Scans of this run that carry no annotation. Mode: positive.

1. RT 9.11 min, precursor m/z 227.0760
mz[143.0856]=1.00 mz[171.1141]=0.66 mz[128.0623]=0.60 mz[91.0544]=0.55 mz[142.0820]=0.48 mz[171.1258]=0.44 mz[165.0734]=0.42 mz[166.0764]=0.42 mz[129.0651]=0.40 mz[167.0863]=0.34 mz[171.0798]=0.33 mz[158.0789]=0.29 mz[197.1151]=0.28 mz[158.0702]=0.25 mz[179.0816]=0.21 mz[129.0771]=0.18 mz[169.0718]=0.17 mz[142.0748]=0.17 mz[155.0889]=0.16 mz[199.1172]=0.16 mz[141.0768]=0.15 mz[157.0955]=0.14 mz[122.0020]=0.14 mz[163.9672]=0.14 mz[153.0681]=0.13 mz[165.0639]=0.12 mz[99.9780]=0.12 mz[158.0647]=0.12.

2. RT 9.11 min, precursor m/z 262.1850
mz[247.1415]=1.00 mz[175.1557]=0.86 mz[167.1416]=0.67 mz[246.1271]=0.61 mz[133.1057]=0.57 mz[245.1362]=0.47 mz[109.1036]=0.46 mz[224.1417]=0.39 mz[105.0728]=0.33 mz[133.0960]=0.31 mz[203.1780]=0.29 mz[189.1248]=0.28 mz[107.0856]=0.27 mz[105.0667]=0.25 mz[249.1582]=0.25 mz[204.1437]=0.23 mz[246.1374]=0.21 mz[107.0584]=0.20 mz[220.1209]=0.19 mz[119.0829]=0.18 mz[139.0128]=0.18 mz[96.0410]=0.16 mz[138.1341]=0.16 mz[161.1318]=0.16 mz[220.1126]=0.16 mz[221.1206]=0.16 mz[246.0783]=0.16 mz[91.0520]=0.15.

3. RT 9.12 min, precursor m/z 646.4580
mz[133.0895]=1.00 mz[629.4478]=0.45 mz[215.1982]=0.35 mz[177.1149]=0.32 mz[89.0596]=0.25 mz[133.0801]=0.24 mz[171.1789]=0.20 mz[177.1072]=0.18 mz[89.0664]=0.15 mz[133.1087]=0.14 mz[127.1495]=0.13 mz[259.2258]=0.12 mz[475.2777]=0.11 mz[407.8919]=0.11 mz[610.3549]=0.11 mz[547.3096]=0.10 mz[175.0910]=0.10 mz[161.1165]=0.09 mz[585.4157]=0.09 mz[221.1348]=0.09 mz[134.0892]=0.08 mz[602.0069]=0.08 mz[407.2529]=0.07 mz[439.2622]=0.07 mz[119.0653]=0.07 mz[601.2161]=0.07 mz[215.2105]=0.06 mz[535.3174]=0.06.

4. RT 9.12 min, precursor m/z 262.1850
mz[246.1319]=1.00 mz[159.0413]=0.72 mz[247.1062]=0.55 mz[248.1481]=0.54 mz[227.1770]=0.51 mz[109.0714]=0.45 mz[121.0988]=0.43 mz[221.0870]=0.42 mz[247.1333]=0.42 mz[246.1198]=0.40 mz[109.1003]=0.38 mz[204.1470]=0.37 mz[91.0565]=0.33 mz[214.1861]=0.29 mz[150.1312]=0.28 mz[180.1358]=0.28 mz[207.1171]=0.27 mz[174.0671]=0.25 mz[215.0899]=0.25 mz[233.1117]=0.25 mz[247.1435]=0.25 mz[218.0942]=0.24 mz[245.1926]=0.24 mz[71.0807]=0.23 mz[105.0727]=0.23 mz[203.1787]=0.23 mz[234.2219]=0.23 mz[107.0812]=0.22.

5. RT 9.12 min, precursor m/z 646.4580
mz[133.0842]=1.00 mz[89.0602]=0.93 mz[215.2027]=0.36 mz[259.2306]=0.36 mz[630.4616]=0.34 mz[201.1828]=0.29 mz[445.5170]=0.29 mz[260.2361]=0.26 mz[177.1111]=0.26 mz[133.0944]=0.24 mz[629.4472]=0.23 mz[628.4247]=0.17 mz[215.2206]=0.16 mz[161.1153]=0.15 mz[175.0998]=0.14 mz[413.2459]=0.13 mz[177.1198]=0.13 mz[127.1545]=0.12 mz[611.2535]=0.12 mz[455.2499]=0.12 mz[485.5917]=0.11 mz[303.2656]=0.11 mz[552.2621]=0.11 mz[71.0921]=0.11 mz[304.9993]=0.10 mz[533.3265]=0.10 mz[386.1094]=0.10 mz[365.2400]=0.10.

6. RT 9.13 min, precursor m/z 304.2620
mz[80.0506]=1.00 mz[157.1025]=0.61 mz[129.0703]=0.48 mz[143.0883]=0.24 mz[199.1168]=0.22 mz[224.0857]=0.22 mz[133.1116]=0.21 mz[123.1165]=0.17 mz[227.1152]=0.17 mz[223.1081]=0.14 mz[177.1653]=0.12 mz[143.1012]=0.11 mz[156.0007]=0.10 mz[119.0473]=0.10 mz[141.0761]=0.10 mz[178.1311]=0.09 mz[197.1286]=0.09 mz[157.0930]=0.09 mz[105.0733]=0.08 mz[247.2189]=0.08 mz[213.1244]=0.07 mz[161.1272]=0.07 mz[228.1677]=0.07 mz[128.9627]=0.07 mz[95.0916]=0.06 mz[178.0925]=0.06 mz[178.1595]=0.06 mz[122.1042]=0.06.

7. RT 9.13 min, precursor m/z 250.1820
mz[208.1143]=1.00 mz[221.1227]=0.80 mz[180.0985]=0.60 mz[195.1232]=0.52 mz[107.0888]=0.48 mz[193.1014]=0.39 mz[95.0848]=0.38 mz[181.1111]=0.38 mz[195.1156]=0.36 mz[81.0302]=0.35 mz[208.1208]=0.34 mz[173.1317]=0.33 mz[236.1163]=0.33 mz[93.0703]=0.31 mz[145.1027]=0.31 mz[223.1141]=0.29 mz[163.0968]=0.28 mz[191.1471]=0.28 mz[222.1012]=0.26 mz[153.0674]=0.26 mz[165.0682]=0.26 mz[192.0953]=0.23 mz[180.1390]=0.22 mz[141.0700]=0.21 mz[126.0975]=0.19 mz[208.1760]=0.19 mz[220.0919]=0.18 mz[223.1267]=0.18.

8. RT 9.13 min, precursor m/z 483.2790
mz[361.1360]=1.00 mz[189.1706]=0.31 mz[133.0868]=0.21 mz[226.1297]=0.18 mz[443.2331]=0.18 mz[99.0864]=0.18 mz[443.2743]=0.18 mz[165.0937]=0.15 mz[305.1230]=0.15 mz[383.6971]=0.14 mz[367.1583]=0.14 mz[359.1844]=0.13 mz[465.2088]=0.13 mz[117.0901]=0.13 mz[209.0715]=0.13 mz[343.1266]=0.13 mz[363.1070]=0.13 mz[379.1493]=0.13 mz[320.1847]=0.12 mz[327.1977]=0.12 mz[384.1564]=0.12 mz[340.6982]=0.11 mz[439.2508]=0.11 mz[177.1103]=0.10 mz[309.1889]=0.10 mz[442.2050]=0.10 mz[442.2310]=0.10 mz[117.1010]=0.10.

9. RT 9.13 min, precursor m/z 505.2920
mz[424.1363]=1.00 mz[406.2666]=0.82 mz[417.3382]=0.75 mz[464.2486]=0.73 mz[469.3238]=0.73 mz[423.0784]=0.69 mz[289.1476]=0.67 mz[443.0727]=0.67 mz[248.9204]=0.63 mz[303.2104]=0.63 mz[383.1036]=0.63 mz[193.1240]=0.61 mz[334.1082]=0.59 mz[437.4880]=0.55 mz[443.3754]=0.55 mz[104.0721]=0.53 mz[212.1713]=0.53 mz[424.1734]=0.51 mz[433.8010]=0.51 mz[465.1919]=0.51 mz[487.2467]=0.51 mz[213.1186]=0.49 mz[356.2544]=0.49 mz[404.3160]=0.49 mz[445.3024]=0.49 mz[487.2731]=0.47 mz[283.1534]=0.45 mz[297.1979]=0.45.

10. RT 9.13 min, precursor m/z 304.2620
mz[264.2311]=1.00 mz[157.1078]=0.80 mz[199.1179]=0.74 mz[129.0726]=0.68 mz[171.1223]=0.60 mz[249.1650]=0.47 mz[80.0486]=0.42 mz[259.1526]=0.41 mz[264.2196]=0.37 mz[93.0714]=0.32 mz[157.0975]=0.31 mz[166.0791]=0.30 mz[80.0559]=0.29 mz[135.1030]=0.26 mz[156.0933]=0.22 mz[263.2142]=0.21 mz[137.1370]=0.19 mz[129.0652]=0.19 mz[108.0967]=0.18 mz[227.1834]=0.18 mz[191.1796]=0.18 mz[193.1031]=0.18 mz[227.1100]=0.18 mz[230.1644]=0.18 mz[147.1144]=0.17 mz[206.1084]=0.17 mz[161.1334]=0.17 mz[142.0733]=0.16.

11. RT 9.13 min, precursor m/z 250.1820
mz[221.1189]=1.00 mz[195.1176]=0.65 mz[221.0931]=0.31 mz[192.0922]=0.27 mz[93.0707]=0.24 mz[95.0836]=0.24 mz[107.0835]=0.23 mz[179.0908]=0.20 mz[135.0803]=0.20 mz[135.1105]=0.19 mz[121.1055]=0.18 mz[121.0929]=0.16 mz[165.0756]=0.15 mz[205.1025]=0.15 mz[167.0484]=0.14 mz[119.0867]=0.14 mz[180.1030]=0.14 mz[167.0831]=0.13 mz[143.0434]=0.13 mz[208.1086]=0.13 mz[135.1196]=0.12 mz[165.0670]=0.12 mz[107.0906]=0.12 mz[194.1572]=0.12 mz[207.0990]=0.12 mz[234.1544]=0.12 mz[166.0785]=0.11 mz[81.0302]=0.10.

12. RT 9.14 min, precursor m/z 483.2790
mz[361.1372]=1.00 mz[361.1501]=0.30 mz[442.2530]=0.27 mz[465.3002]=0.26 mz[177.1082]=0.21 mz[133.0878]=0.20 mz[437.1748]=0.18 mz[216.1283]=0.17 mz[341.2348]=0.17 mz[386.2754]=0.16 mz[415.2086]=0.16 mz[149.1034]=0.14 mz[407.3319]=0.14 mz[431.0843]=0.13 mz[110.0617]=0.13 mz[333.2077]=0.13 mz[60.0860]=0.12 mz[69.0665]=0.12 mz[243.0299]=0.12 mz[421.2611]=0.11 mz[124.0825]=0.11 mz[89.0603]=0.11 mz[149.0673]=0.11 mz[192.9527]=0.11 mz[424.3046]=0.11 mz[444.2747]=0.11 mz[346.2339]=0.10 mz[107.0822]=0.10.

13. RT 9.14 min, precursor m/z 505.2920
mz[277.1110]=1.00 mz[424.1707]=0.61 mz[341.1774]=0.50 mz[196.0652]=0.45 mz[292.2042]=0.39 mz[195.1058]=0.32 mz[377.2506]=0.32 mz[465.2740]=0.32 mz[345.2167]=0.31 mz[319.1838]=0.30 mz[317.2129]=0.28 mz[113.0660]=0.26 mz[216.8284]=0.26 mz[375.0648]=0.26 mz[415.2520]=0.26 mz[483.2697]=0.26 mz[203.1067]=0.24 mz[424.1493]=0.23 mz[445.2657]=0.23 mz[460.1054]=0.23 mz[478.3251]=0.23 mz[129.0878]=0.22 mz[427.3420]=0.22 mz[461.2650]=0.22 mz[191.1091]=0.21 mz[243.1591]=0.21 mz[245.2189]=0.21 mz[405.2627]=0.21.

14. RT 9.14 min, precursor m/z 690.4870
mz[133.0921]=1.00 mz[133.0845]=0.94 mz[89.0577]=0.73 mz[177.1177]=0.60 mz[259.2261]=0.46 mz[673.4713]=0.39 mz[651.2658]=0.28 mz[609.3477]=0.23 mz[357.1536]=0.22 mz[221.1404]=0.20 mz[117.0863]=0.19 mz[171.1779]=0.18 mz[547.8629]=0.16 mz[175.0969]=0.15 mz[498.3849]=0.15 mz[549.8861]=0.15 mz[143.0848]=0.15 mz[87.0440]=0.14 mz[358.1530]=0.14 mz[85.1022]=0.13 mz[131.0685]=0.12 mz[215.2023]=0.12 mz[473.3187]=0.10 mz[674.4586]=0.10 mz[412.2161]=0.10 mz[99.0455]=0.09 mz[100.0355]=0.09 mz[431.8328]=0.09.

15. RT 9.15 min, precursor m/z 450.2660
mz[232.1919]=1.00 mz[369.1574]=0.86 mz[349.1633]=0.82 mz[132.9897]=0.78 mz[210.0917]=0.78 mz[95.0920]=0.68 mz[390.2219]=0.62 mz[277.1813]=0.58 mz[369.1394]=0.57 mz[281.1764]=0.57 mz[210.0810]=0.54 mz[223.1040]=0.49 mz[368.2707]=0.45 mz[414.2617]=0.43 mz[332.2029]=0.41 mz[200.9140]=0.36 mz[253.1446]=0.36 mz[364.1699]=0.36 mz[324.1374]=0.35 mz[391.2531]=0.34 mz[134.0839]=0.32 mz[252.0452]=0.32 mz[366.2991]=0.32 mz[409.2306]=0.32 mz[410.7354]=0.32 mz[200.1141]=0.30 mz[348.9435]=0.30 mz[368.2857]=0.30.

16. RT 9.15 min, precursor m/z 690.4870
mz[133.0855]=1.00 mz[259.2307]=0.57 mz[357.1517]=0.42 mz[177.1149]=0.42 mz[215.2011]=0.24 mz[265.1710]=0.24 mz[674.4880]=0.18 mz[244.1858]=0.17 mz[117.0900]=0.17 mz[516.2949]=0.16 mz[673.4827]=0.16 mz[223.1625]=0.16 mz[168.0750]=0.15 mz[456.7703]=0.15 mz[672.4702]=0.13 mz[649.3454]=0.13 mz[172.1769]=0.13 mz[690.4968]=0.13 mz[359.1987]=0.12 mz[423.1690]=0.12 mz[347.2810]=0.11 mz[460.5590]=0.11 mz[607.2094]=0.11 mz[318.2618]=0.10 mz[279.1865]=0.10 mz[523.6373]=0.10 mz[617.8644]=0.10 mz[595.2352]=0.09.

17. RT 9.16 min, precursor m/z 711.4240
mz[711.4318]=1.00 mz[661.1022]=0.08 mz[358.2177]=0.08 mz[458.2961]=0.07 mz[133.0968]=0.07 mz[566.3843]=0.06 mz[649.3771]=0.06 mz[583.2928]=0.06 mz[590.0032]=0.06 mz[193.0954]=0.06 mz[335.1781]=0.06 mz[702.8955]=0.06 mz[299.1269]=0.05 mz[648.1458]=0.05 mz[434.3877]=0.05 mz[472.7446]=0.05 mz[505.2937]=0.05 mz[668.4042]=0.05 mz[697.8167]=0.05 mz[521.3564]=0.05 mz[697.2261]=0.04 mz[629.9609]=0.04 mz[393.6977]=0.04 mz[411.6944]=0.04 mz[543.2877]=0.04 mz[629.2891]=0.04.

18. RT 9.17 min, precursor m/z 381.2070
mz[341.1973]=1.00 mz[299.2622]=0.66 mz[209.1579]=0.47 mz[163.1058]=0.39 mz[237.1136]=0.35 mz[250.1081]=0.33 mz[155.0347]=0.33 mz[300.1925]=0.31 mz[97.0450]=0.30 mz[259.1708]=0.28 mz[352.2587]=0.28 mz[145.0685]=0.26 mz[219.1333]=0.26 mz[269.1495]=0.26 mz[341.2193]=0.25 mz[237.2374]=0.23 mz[289.1824]=0.23 mz[258.1921]=0.23 mz[146.1033]=0.22 mz[100.9286]=0.21 mz[239.1773]=0.21 mz[243.1668]=0.21 mz[159.0822]=0.20 mz[187.1413]=0.20 mz[209.0643]=0.20 mz[335.2494]=0.20 mz[299.2242]=0.19 mz[319.1889]=0.19.

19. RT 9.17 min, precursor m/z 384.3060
mz[191.1435]=1.00 mz[343.2297]=0.48 mz[123.0915]=0.43 mz[223.1799]=0.43 mz[219.1391]=0.43 mz[283.2617]=0.39 mz[343.2144]=0.28 mz[123.1248]=0.22 mz[251.1748]=0.20 mz[86.0620]=0.17 mz[176.0540]=0.16 mz[137.0983]=0.15 mz[302.1886]=0.15 mz[344.1440]=0.15 mz[249.1898]=0.13 mz[191.1558]=0.13 mz[268.3098]=0.13 mz[282.2374]=0.12 mz[344.2060]=0.12 mz[344.2269]=0.12 mz[195.1010]=0.11 mz[322.2752]=0.11 mz[172.1723]=0.11 mz[193.1155]=0.11 mz[239.1714]=0.10 mz[115.0790]=0.10 mz[176.1585]=0.09 mz[197.0562]=0.09.

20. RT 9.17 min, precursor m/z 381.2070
mz[341.2125]=1.00 mz[108.0603]=0.34 mz[141.9636]=0.27 mz[200.0307]=0.27 mz[100.0803]=0.27 mz[196.1798]=0.27 mz[341.1430]=0.26 mz[323.1951]=0.24 mz[167.0675]=0.24 mz[321.1428]=0.24 mz[282.1673]=0.23 mz[267.1567]=0.22 mz[136.9338]=0.20 mz[123.1181]=0.20 mz[197.0812]=0.19 mz[296.1596]=0.19 mz[250.1393]=0.18 mz[163.1155]=0.18 mz[89.0591]=0.17 mz[253.1213]=0.17 mz[254.8612]=0.17 mz[271.2007]=0.17 mz[300.2263]=0.17 mz[340.2235]=0.17 mz[297.1920]=0.16 mz[121.1030]=0.16 mz[184.0738]=0.16 mz[341.1574]=0.16.

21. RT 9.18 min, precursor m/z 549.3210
mz[509.3257]=1.00 mz[127.0717]=0.37 mz[327.1609]=0.30 mz[535.8196]=0.28 mz[447.0737]=0.20 mz[208.0856]=0.18 mz[240.2251]=0.18 mz[503.2841]=0.18 mz[89.0647]=0.17 mz[427.1007]=0.17 mz[256.0131]=0.15 mz[383.1534]=0.15 mz[429.2020]=0.15 mz[178.1100]=0.15 mz[283.2061]=0.15 mz[308.3206]=0.15 mz[281.1927]=0.14 mz[380.2196]=0.14 mz[224.0612]=0.13 mz[355.2212]=0.13 mz[401.1965]=0.13 mz[414.2177]=0.13 mz[434.2699]=0.13 mz[449.1965]=0.13 mz[186.0918]=0.12 mz[257.0970]=0.12 mz[279.0952]=0.12 mz[351.1590]=0.12.

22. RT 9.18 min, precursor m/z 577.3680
mz[541.2747]=1.00 mz[121.1091]=0.89 mz[361.1386]=0.85 mz[531.1733]=0.61 mz[568.3995]=0.59 mz[323.3096]=0.43 mz[241.0722]=0.42 mz[225.0499]=0.41 mz[310.1458]=0.41 mz[561.5709]=0.41 mz[383.2595]=0.39 mz[535.4465]=0.39 mz[363.3103]=0.35 mz[485.6808]=0.35 mz[173.0987]=0.32 mz[221.0867]=0.32 mz[281.1275]=0.32 mz[424.7441]=0.32 mz[514.9050]=0.32 mz[575.1116]=0.32 mz[460.2533]=0.31 mz[149.0256]=0.30 mz[245.0708]=0.30 mz[363.1625]=0.28 mz[387.0861]=0.28 mz[389.2346]=0.28 mz[153.0485]=0.27 mz[439.2936]=0.27.

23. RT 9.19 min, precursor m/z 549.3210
mz[509.3488]=1.00 mz[226.1636]=0.52 mz[399.7271]=0.48 mz[411.0399]=0.43 mz[209.0797]=0.40 mz[336.6769]=0.35 mz[123.1240]=0.32 mz[491.2983]=0.30 mz[461.2813]=0.29 mz[341.1881]=0.27 mz[369.1777]=0.25 mz[393.6679]=0.25 mz[444.2530]=0.25 mz[463.1381]=0.25 mz[193.1073]=0.24 mz[305.0839]=0.24 mz[183.1329]=0.22 mz[279.1410]=0.22 mz[344.1907]=0.22 mz[503.3217]=0.22 mz[256.2087]=0.21 mz[486.7867]=0.21 mz[327.1826]=0.20 mz[349.1864]=0.20 mz[451.0516]=0.20 mz[447.2067]=0.19 mz[482.3603]=0.19 mz[306.1510]=0.19.

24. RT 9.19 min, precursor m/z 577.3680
mz[520.3197]=1.00 mz[296.2069]=0.51 mz[546.3337]=0.47 mz[549.3344]=0.46 mz[293.1001]=0.44 mz[243.1276]=0.43 mz[390.1681]=0.43 mz[413.2203]=0.43 mz[537.2358]=0.40 mz[537.2929]=0.39 mz[512.2442]=0.37 mz[337.1149]=0.34 mz[401.2973]=0.32 mz[504.7925]=0.32 mz[272.2535]=0.31 mz[376.3252]=0.31 mz[505.8085]=0.31 mz[553.3981]=0.30 mz[299.1817]=0.29 mz[435.0542]=0.29 mz[371.2794]=0.28 mz[546.8086]=0.28 mz[145.0698]=0.27 mz[179.1024]=0.27 mz[536.1701]=0.27 mz[162.1158]=0.26 mz[278.1804]=0.26 mz[376.2008]=0.26.

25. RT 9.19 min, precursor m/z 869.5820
mz[869.5802]=1.00 mz[658.7925]=0.05 mz[257.1480]=0.03 mz[465.0432]=0.03 mz[115.0788]=0.02 mz[173.0978]=0.02 mz[767.9388]=0.02 mz[651.3580]=0.02 mz[528.8153]=0.02 mz[695.3560]=0.02 mz[537.3691]=0.01 mz[828.4514]=0.01 mz[710.0076]=0.01 mz[842.9883]=0.01 mz[686.1627]=0.01 mz[780.5848]=0.01 mz[844.4527]=0.01 mz[198.0621]=0.01 mz[679.3383]=0.01 mz[682.6286]=0.01 mz[799.9271]=0.01 mz[829.7499]=0.01 mz[836.9245]=0.01 mz[837.3300]=0.01 mz[268.0428]=0.01 mz[525.2596]=0.01 mz[573.0698]=0.01 mz[718.1901]=0.01.

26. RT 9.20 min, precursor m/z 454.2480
mz[313.2722]=1.00 mz[197.1353]=0.51 mz[313.2834]=0.40 mz[423.2149]=0.34 mz[109.1034]=0.33 mz[211.1241]=0.33 mz[364.2806]=0.32 mz[96.0974]=0.31 mz[257.1203]=0.28 mz[193.1079]=0.26 mz[282.2785]=0.25 mz[414.1859]=0.25 mz[414.2615]=0.25 mz[314.2815]=0.24 mz[95.0885]=0.23 mz[234.1523]=0.23 mz[206.1560]=0.22 mz[279.1246]=0.22 mz[309.1283]=0.22 mz[302.2098]=0.21 mz[355.2032]=0.21 mz[282.2200]=0.20 mz[199.1536]=0.19 mz[204.1340]=0.19 mz[372.0756]=0.19 mz[175.1538]=0.18 mz[185.1286]=0.18 mz[285.2066]=0.18.

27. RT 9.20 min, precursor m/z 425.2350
mz[119.0867]=1.00 mz[295.2474]=0.89 mz[249.1588]=0.86 mz[259.1682]=0.77 mz[123.0467]=0.54 mz[229.1559]=0.53 mz[297.1149]=0.49 mz[358.1609]=0.47 mz[120.0812]=0.42 mz[407.2042]=0.42 mz[368.1642]=0.39 mz[281.2262]=0.38 mz[390.3317]=0.37 mz[148.1245]=0.35 mz[190.1312]=0.35 mz[244.1442]=0.35 mz[185.1264]=0.34 mz[265.2044]=0.34 mz[141.0913]=0.33 mz[160.9944]=0.33 mz[208.0922]=0.33 mz[407.2941]=0.33 mz[309.1099]=0.32 mz[384.2604]=0.32 mz[105.0655]=0.30 mz[295.1393]=0.30 mz[325.2120]=0.30 mz[367.2281]=0.30.

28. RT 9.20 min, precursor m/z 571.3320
mz[133.0871]=1.00 mz[318.2229]=0.49 mz[567.5327]=0.49 mz[510.3192]=0.33 mz[301.1772]=0.29 mz[517.3651]=0.29 mz[364.9633]=0.28 mz[185.0806]=0.27 mz[322.6520]=0.26 mz[177.1148]=0.24 mz[567.8723]=0.24 mz[247.2129]=0.22 mz[169.1107]=0.21 mz[397.1267]=0.21 mz[501.2434]=0.21 mz[287.1409]=0.20 mz[112.0725]=0.19 mz[456.3049]=0.19 mz[466.2799]=0.19 mz[468.3889]=0.19 mz[526.3317]=0.19 mz[531.3104]=0.18 mz[553.4196]=0.18 mz[277.0256]=0.17 mz[397.7394]=0.17 mz[555.4071]=0.17 mz[73.0707]=0.16 mz[385.9036]=0.16.

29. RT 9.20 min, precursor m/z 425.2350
mz[303.1530]=1.00 mz[324.3217]=0.76 mz[151.1178]=0.75 mz[366.3120]=0.59 mz[177.1719]=0.49 mz[259.1741]=0.45 mz[110.0342]=0.44 mz[163.1448]=0.44 mz[385.1898]=0.43 mz[370.2123]=0.41 mz[213.0624]=0.38 mz[407.2550]=0.36 mz[111.0404]=0.35 mz[343.1653]=0.34 mz[191.1134]=0.32 mz[237.1139]=0.31 mz[306.3746]=0.31 mz[297.1901]=0.30 mz[159.1097]=0.28 mz[302.9438]=0.28 mz[325.1606]=0.28 mz[72.0923]=0.27 mz[257.1906]=0.27 mz[321.2061]=0.27 mz[165.1258]=0.26 mz[173.9706]=0.26 mz[286.1767]=0.26 mz[174.1310]=0.25.

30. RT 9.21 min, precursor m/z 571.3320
mz[89.0621]=1.00 mz[308.2133]=0.59 mz[81.0749]=0.52 mz[495.2123]=0.51 mz[133.0887]=0.49 mz[269.2096]=0.47 mz[541.3286]=0.45 mz[267.9867]=0.41 mz[238.1116]=0.35 mz[309.1423]=0.35 mz[484.7145]=0.33 mz[287.8319]=0.32 mz[428.9095]=0.32 mz[501.0814]=0.31 mz[301.1904]=0.30 mz[311.2074]=0.30 mz[407.0869]=0.28 mz[489.3689]=0.27 mz[563.2183]=0.27 mz[293.1509]=0.25 mz[301.0765]=0.25 mz[405.2392]=0.24 mz[415.2453]=0.24 mz[562.3777]=0.24 mz[191.1779]=0.23 mz[258.1886]=0.23 mz[283.1693]=0.23 mz[399.2925]=0.23.

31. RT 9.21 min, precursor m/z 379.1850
mz[339.1973]=1.00 mz[259.1772]=0.21 mz[339.0791]=0.14 mz[338.2088]=0.13 mz[105.0315]=0.12 mz[217.1221]=0.11 mz[339.1703]=0.11 mz[213.1667]=0.11 mz[223.1413]=0.11 mz[338.2528]=0.10 mz[362.2522]=0.10 mz[85.1034]=0.09 mz[241.1717]=0.09 mz[295.2104]=0.09 mz[136.0869]=0.09 mz[145.1018]=0.09 mz[194.0367]=0.09 mz[121.0981]=0.08 mz[135.0789]=0.08 mz[232.1313]=0.08 mz[288.1615]=0.08 mz[297.1267]=0.08 mz[265.1199]=0.07 mz[321.2158]=0.07 mz[294.1199]=0.07 mz[319.2033]=0.07 mz[157.1030]=0.07 mz[197.1418]=0.07.

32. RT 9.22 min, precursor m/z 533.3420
mz[389.7853]=1.00 mz[82.0673]=0.98 mz[488.3243]=0.93 mz[516.3286]=0.60 mz[493.3070]=0.51 mz[493.0056]=0.46 mz[399.3060]=0.43 mz[376.1936]=0.38 mz[511.2536]=0.37 mz[265.1522]=0.33 mz[249.1439]=0.31 mz[399.2245]=0.31 mz[201.0264]=0.30 mz[340.2295]=0.30 mz[98.9850]=0.29 mz[147.1189]=0.28 mz[264.1128]=0.28 mz[461.1572]=0.28 mz[195.1423]=0.27 mz[226.1017]=0.27 mz[497.2061]=0.27 mz[515.9467]=0.27 mz[404.3502]=0.26 mz[353.9862]=0.25 mz[432.2680]=0.25 mz[490.2990]=0.25 mz[515.2538]=0.25 mz[182.0714]=0.24.

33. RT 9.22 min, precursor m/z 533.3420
mz[298.1556]=1.00 mz[411.8075]=0.89 mz[210.0658]=0.88 mz[428.1389]=0.74 mz[258.1559]=0.58 mz[481.2687]=0.56 mz[357.1609]=0.53 mz[406.1758]=0.53 mz[208.1020]=0.51 mz[412.1324]=0.51 mz[263.1386]=0.49 mz[411.2448]=0.49 mz[503.1974]=0.49 mz[115.0786]=0.47 mz[294.2115]=0.47 mz[371.0903]=0.47 mz[505.3467]=0.47 mz[515.3900]=0.47.

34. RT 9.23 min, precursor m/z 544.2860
mz[363.1855]=1.00 mz[454.2906]=0.90 mz[504.2248]=0.80 mz[133.0910]=0.79 mz[388.0752]=0.66 mz[152.1148]=0.62 mz[526.3736]=0.56 mz[89.0641]=0.55 mz[373.1337]=0.55 mz[381.2320]=0.55 mz[481.7983]=0.55 mz[513.2458]=0.55 mz[356.7522]=0.53 mz[284.1287]=0.51 mz[149.0159]=0.49 mz[505.3390]=0.48 mz[369.8057]=0.46 mz[459.2288]=0.46 mz[303.1651]=0.44 mz[395.2586]=0.44 mz[458.2694]=0.44 mz[427.2746]=0.42 mz[363.1765]=0.42 mz[177.1073]=0.40 mz[425.2319]=0.40 mz[435.2459]=0.40 mz[321.1999]=0.38 mz[373.9928]=0.38.

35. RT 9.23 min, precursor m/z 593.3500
mz[387.1021]=1.00 mz[511.4019]=0.99 mz[457.1228]=0.77 mz[442.9443]=0.55 mz[395.1915]=0.52 mz[395.7925]=0.51 mz[435.3405]=0.45 mz[444.2825]=0.45 mz[455.2989]=0.45 mz[407.1983]=0.43 mz[552.2659]=0.43 mz[151.1141]=0.42 mz[89.0579]=0.40 mz[584.2961]=0.40 mz[574.3991]=0.38 mz[177.1328]=0.37 mz[291.1809]=0.37 mz[305.1023]=0.37 mz[297.1267]=0.35 mz[443.1306]=0.35 mz[511.3849]=0.35 mz[374.9514]=0.34 mz[452.2148]=0.34 mz[455.2245]=0.34 mz[362.1779]=0.32 mz[507.1284]=0.32 mz[553.2448]=0.32 mz[358.1467]=0.31.

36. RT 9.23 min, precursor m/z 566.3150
mz[298.2340]=1.00 mz[327.1621]=0.78 mz[271.1607]=0.61 mz[369.6824]=0.55 mz[117.0941]=0.44 mz[423.2702]=0.43 mz[479.2405]=0.40 mz[484.2114]=0.35 mz[177.1222]=0.34 mz[459.2862]=0.34 mz[120.0788]=0.33 mz[525.3490]=0.32 mz[525.0703]=0.30 mz[169.1244]=0.29 mz[427.1848]=0.29 mz[461.1031]=0.29 mz[563.4544]=0.29 mz[381.1488]=0.28 mz[549.3252]=0.28 mz[329.3180]=0.27 mz[498.3019]=0.27 mz[133.0885]=0.26 mz[166.1193]=0.26 mz[526.2042]=0.26 mz[154.0301]=0.24 mz[257.1560]=0.24 mz[332.1148]=0.24 mz[375.1625]=0.24.

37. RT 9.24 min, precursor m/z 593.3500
mz[542.1301]=1.00 mz[553.8713]=0.64 mz[294.1669]=0.35 mz[366.1046]=0.32 mz[284.1949]=0.30 mz[510.3081]=0.30 mz[389.1758]=0.29 mz[265.1654]=0.27 mz[525.2696]=0.27 mz[371.2273]=0.24 mz[557.3838]=0.24 mz[511.2072]=0.23 mz[217.0761]=0.22 mz[384.2342]=0.22 mz[552.3803]=0.22 mz[518.3683]=0.20 mz[518.3824]=0.20 mz[345.6641]=0.19 mz[469.7301]=0.19 mz[484.2568]=0.19 mz[259.0902]=0.19 mz[324.9274]=0.18 mz[451.7748]=0.18 mz[535.3586]=0.18 mz[251.1383]=0.17 mz[296.0678]=0.17 mz[419.9371]=0.17 mz[559.8517]=0.17.

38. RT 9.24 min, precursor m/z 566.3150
mz[109.0352]=1.00 mz[133.0882]=0.90 mz[520.3337]=0.90 mz[443.7986]=0.86 mz[549.2992]=0.66 mz[324.0969]=0.49 mz[284.1391]=0.44 mz[262.1158]=0.38 mz[117.0737]=0.37 mz[174.9951]=0.37 mz[549.3649]=0.37 mz[147.1020]=0.35 mz[171.1160]=0.35 mz[322.2450]=0.35 mz[466.1618]=0.35 mz[548.3220]=0.35 mz[210.0806]=0.34 mz[269.2162]=0.34 mz[426.1292]=0.34 mz[487.2381]=0.34 mz[526.3756]=0.34 mz[390.1275]=0.32 mz[522.3471]=0.32 mz[380.7111]=0.31 mz[451.3180]=0.31 mz[526.2965]=0.31 mz[123.1159]=0.30 mz[297.1349]=0.30.

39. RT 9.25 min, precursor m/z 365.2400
mz[347.2589]=1.00 mz[347.2757]=0.38 mz[142.9396]=0.34 mz[348.2595]=0.21 mz[121.1068]=0.20 mz[159.0846]=0.15 mz[289.1622]=0.14 mz[227.9118]=0.13 mz[325.1344]=0.12 mz[133.0751]=0.12 mz[123.1208]=0.11 mz[95.0925]=0.10 mz[153.8465]=0.10 mz[283.1772]=0.09 mz[238.1281]=0.09 mz[110.0944]=0.08 mz[192.0984]=0.08 mz[281.2432]=0.08 mz[342.9536]=0.08 mz[161.1401]=0.08 mz[255.1401]=0.08 mz[265.1496]=0.08 mz[285.1882]=0.08 mz[263.1852]=0.08 mz[266.1259]=0.08 mz[308.2319]=0.08 mz[231.1686]=0.07 mz[196.1451]=0.07.

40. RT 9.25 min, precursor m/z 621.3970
mz[477.1168]=1.00 mz[469.2632]=0.95 mz[522.0460]=0.82 mz[580.8082]=0.77 mz[133.0874]=0.65 mz[67.0538]=0.57 mz[532.3021]=0.53 mz[318.2885]=0.50 mz[279.1894]=0.43 mz[154.1169]=0.42 mz[276.1267]=0.42 mz[580.7439]=0.42 mz[581.2509]=0.42 mz[435.2050]=0.40 mz[437.1235]=0.40 mz[482.6978]=0.40 mz[546.2689]=0.40 mz[613.9287]=0.40 mz[493.2440]=0.38 mz[529.2012]=0.38 mz[560.2413]=0.38 mz[569.3875]=0.38 mz[145.1040]=0.37 mz[468.7058]=0.37 mz[523.0573]=0.37 mz[157.0538]=0.35 mz[287.1571]=0.35 mz[288.1656]=0.35.

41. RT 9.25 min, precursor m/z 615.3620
mz[265.1701]=1.00 mz[596.8411]=0.77 mz[269.2158]=0.46 mz[89.0596]=0.37 mz[389.2483]=0.33 mz[421.3487]=0.33 mz[177.1059]=0.32 mz[225.1130]=0.32 mz[423.2589]=0.30 mz[547.1043]=0.26 mz[598.2238]=0.25 mz[328.8318]=0.25 mz[433.7869]=0.25 mz[580.4649]=0.25 mz[574.2196]=0.24 mz[581.8091]=0.24 mz[376.0739]=0.22 mz[470.4576]=0.22 mz[575.3486]=0.22 mz[357.0139]=0.21 mz[325.1031]=0.20 mz[544.0233]=0.20 mz[559.3722]=0.20 mz[573.2468]=0.20 mz[184.0729]=0.19 mz[220.1724]=0.19 mz[221.1491]=0.19 mz[357.1519]=0.19.

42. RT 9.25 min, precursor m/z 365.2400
mz[347.2595]=1.00 mz[348.2668]=0.20 mz[149.0838]=0.14 mz[85.1099]=0.11 mz[263.1959]=0.10 mz[207.1348]=0.08 mz[194.1295]=0.07 mz[325.1768]=0.07 mz[162.1318]=0.07 mz[263.2052]=0.06 mz[335.2569]=0.06 mz[348.1978]=0.06 mz[142.9438]=0.06 mz[124.0881]=0.05 mz[256.1998]=0.05 mz[348.1855]=0.05 mz[233.1280]=0.05 mz[349.2789]=0.05 mz[185.0919]=0.05 mz[231.1195]=0.05 mz[305.1736]=0.05 mz[135.1168]=0.04 mz[235.2342]=0.04 mz[137.0985]=0.04 mz[209.1136]=0.04 mz[279.1834]=0.04 mz[304.2184]=0.04 mz[347.2308]=0.04.

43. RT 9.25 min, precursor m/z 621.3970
mz[510.6534]=1.00 mz[498.0844]=0.78 mz[522.0465]=0.78 mz[586.1541]=0.77 mz[581.3102]=0.68 mz[360.0818]=0.52 mz[465.2181]=0.52 mz[604.4118]=0.50 mz[255.2819]=0.47 mz[363.2201]=0.47 mz[379.2220]=0.45 mz[570.6292]=0.45 mz[550.3784]=0.43 mz[187.1130]=0.42 mz[225.2167]=0.42 mz[308.2312]=0.42 mz[325.1473]=0.42 mz[353.2008]=0.42 mz[390.1244]=0.42 mz[604.3549]=0.42 mz[499.0765]=0.40 mz[533.1653]=0.40 mz[541.1824]=0.40 mz[590.3821]=0.40 mz[357.1453]=0.38 mz[267.1292]=0.37 mz[329.0868]=0.37 mz[604.2835]=0.37.

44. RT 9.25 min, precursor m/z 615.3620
mz[374.1820]=1.00 mz[603.7057]=0.80 mz[87.0531]=0.79 mz[177.1062]=0.74 mz[133.0831]=0.69 mz[599.4181]=0.66 mz[89.0626]=0.62 mz[433.2707]=0.61 mz[557.4401]=0.59 mz[132.9952]=0.54 mz[521.3116]=0.54 mz[519.2457]=0.51 mz[606.9791]=0.49 mz[511.4028]=0.48 mz[283.1109]=0.46 mz[447.7860]=0.46 mz[207.0712]=0.43 mz[229.1578]=0.41 mz[378.3109]=0.41 mz[204.0863]=0.39 mz[423.3661]=0.39 mz[488.1567]=0.39 mz[273.2354]=0.38 mz[416.2273]=0.38 mz[72.0879]=0.36 mz[248.1414]=0.36 mz[339.2081]=0.36 mz[499.2184]=0.36.

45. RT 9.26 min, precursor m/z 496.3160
mz[184.0740]=1.00 mz[104.1087]=0.51 mz[414.1304]=0.09 mz[478.3395]=0.06 mz[185.0805]=0.04 mz[86.0969]=0.03 mz[456.1991]=0.03 mz[124.9996]=0.03 mz[357.1467]=0.02 mz[313.2823]=0.02 mz[351.1511]=0.02 mz[251.1005]=0.02 mz[457.0875]=0.02 mz[105.1098]=0.02 mz[415.1349]=0.02 mz[415.3391]=0.02 mz[259.1124]=0.02 mz[479.3562]=0.02 mz[295.1726]=0.02 mz[133.0913]=0.02 mz[225.1104]=0.01 mz[185.0702]=0.01 mz[314.2689]=0.01 mz[354.1342]=0.01 mz[332.2021]=0.01 mz[258.1234]=0.01 mz[366.1764]=0.01 mz[479.3764]=0.01.

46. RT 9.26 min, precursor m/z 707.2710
mz[373.1239]=1.00 mz[707.2787]=0.98 mz[80.0574]=0.16 mz[374.1220]=0.07 mz[448.1256]=0.06 mz[374.1088]=0.06 mz[627.3557]=0.06 mz[649.1384]=0.06 mz[166.0875]=0.05 mz[308.2180]=0.05 mz[513.3231]=0.05 mz[669.3436]=0.05 mz[175.1431]=0.05 mz[590.3858]=0.05 mz[438.1484]=0.05 mz[358.1563]=0.04 mz[344.2233]=0.04 mz[568.2000]=0.04 mz[590.4472]=0.04 mz[624.3663]=0.04 mz[151.0853]=0.04 mz[375.1239]=0.04 mz[607.3459]=0.04 mz[661.3378]=0.04 mz[144.1086]=0.04 mz[207.1360]=0.04 mz[507.2238]=0.04 mz[575.0883]=0.04.

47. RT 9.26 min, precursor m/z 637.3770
mz[133.1109]=1.00 mz[440.1817]=0.98 mz[453.1566]=0.97 mz[618.8517]=0.84 mz[580.3409]=0.77 mz[597.3683]=0.77 mz[150.1560]=0.72 mz[615.3591]=0.62 mz[451.1874]=0.58 mz[357.1760]=0.56 mz[597.3423]=0.56 mz[119.0844]=0.53 mz[513.6086]=0.50 mz[227.1308]=0.48 mz[325.1386]=0.48 mz[357.1464]=0.47 mz[159.0786]=0.45 mz[187.1231]=0.42 mz[516.8483]=0.41 mz[355.1701]=0.39 mz[420.0918]=0.39 mz[470.2872]=0.39 mz[558.0432]=0.39 mz[113.0580]=0.38 mz[597.1104]=0.36 mz[620.4064]=0.36 mz[238.0989]=0.33 mz[332.1801]=0.33.

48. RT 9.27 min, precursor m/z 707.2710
mz[373.1241]=1.00 mz[707.2810]=0.73 mz[374.1234]=0.24 mz[357.1670]=0.21 mz[373.1427]=0.18 mz[373.1031]=0.17 mz[357.1447]=0.13 mz[605.3409]=0.11 mz[666.4282]=0.10 mz[667.3387]=0.07 mz[373.1755]=0.07 mz[448.3092]=0.06 mz[615.3120]=0.06 mz[591.3326]=0.05 mz[631.2702]=0.05 mz[702.7044]=0.04 mz[667.3857]=0.04 mz[426.3650]=0.04 mz[576.1971]=0.04 mz[608.7277]=0.04 mz[638.3724]=0.04 mz[672.9266]=0.04 mz[268.1658]=0.04 mz[571.9393]=0.04 mz[243.1774]=0.03 mz[541.3976]=0.03 mz[666.3950]=0.03 mz[667.3005]=0.03.

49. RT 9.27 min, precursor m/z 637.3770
mz[597.3570]=1.00 mz[481.2978]=0.57 mz[270.0936]=0.50 mz[539.5657]=0.35 mz[516.8272]=0.32 mz[121.1066]=0.31 mz[454.1546]=0.29 mz[461.7310]=0.29 mz[476.9323]=0.27 mz[578.9844]=0.27 mz[305.1571]=0.25 mz[565.0016]=0.25 mz[184.0727]=0.23 mz[333.2845]=0.22 mz[454.2462]=0.22 mz[592.3523]=0.22 mz[267.1024]=0.21 mz[357.1378]=0.21 mz[133.0946]=0.20 mz[217.1395]=0.20 mz[324.7566]=0.20 mz[370.1472]=0.20 mz[471.7289]=0.20 mz[261.1406]=0.19 mz[522.2381]=0.19 mz[530.7412]=0.19 mz[555.9639]=0.19 mz[614.2603]=0.19.

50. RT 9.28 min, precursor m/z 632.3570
mz[445.0506]=1.00 mz[592.3593]=0.95 mz[135.0087]=0.88 mz[437.2699]=0.77 mz[630.5567]=0.77 mz[535.3070]=0.69 mz[624.8006]=0.69 mz[496.3133]=0.66 mz[202.9987]=0.62 mz[591.2083]=0.62 mz[550.3548]=0.61 mz[615.3531]=0.61 mz[222.1128]=0.57 mz[222.0849]=0.49 mz[301.2460]=0.49 mz[123.0837]=0.48 mz[357.1453]=0.48 mz[126.0890]=0.44 mz[519.1574]=0.44 mz[606.3350]=0.44 mz[551.2731]=0.43 mz[351.2910]=0.41 mz[530.3531]=0.41 mz[597.4249]=0.41 mz[312.0352]=0.39 mz[410.3085]=0.39 mz[460.9100]=0.39 mz[481.6645]=0.39.

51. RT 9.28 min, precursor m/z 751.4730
mz[751.4838]=1.00 mz[670.3164]=0.10 mz[688.3303]=0.07 mz[669.3109]=0.07 mz[578.3742]=0.05 mz[671.3179]=0.04 mz[394.1934]=0.04 mz[504.6135]=0.03 mz[360.1774]=0.03 mz[419.1243]=0.03 mz[685.4457]=0.03 mz[576.2964]=0.03 mz[693.2983]=0.03 mz[670.3392]=0.03 mz[357.1514]=0.02 mz[666.1550]=0.02 mz[415.2024]=0.02 mz[679.4780]=0.02 mz[221.1410]=0.02 mz[670.2808]=0.02 mz[416.2253]=0.02 mz[594.3627]=0.02 mz[450.7646]=0.02 mz[500.2399]=0.02 mz[650.7866]=0.02 mz[664.3509]=0.02 mz[379.9720]=0.02 mz[101.0928]=0.02.

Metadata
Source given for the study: cover crops
Preparation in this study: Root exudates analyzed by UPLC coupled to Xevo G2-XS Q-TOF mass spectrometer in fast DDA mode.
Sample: material: root exudate
Data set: CoverCrop RootExudates LCMS/MS DDA
Keywords: cover crops
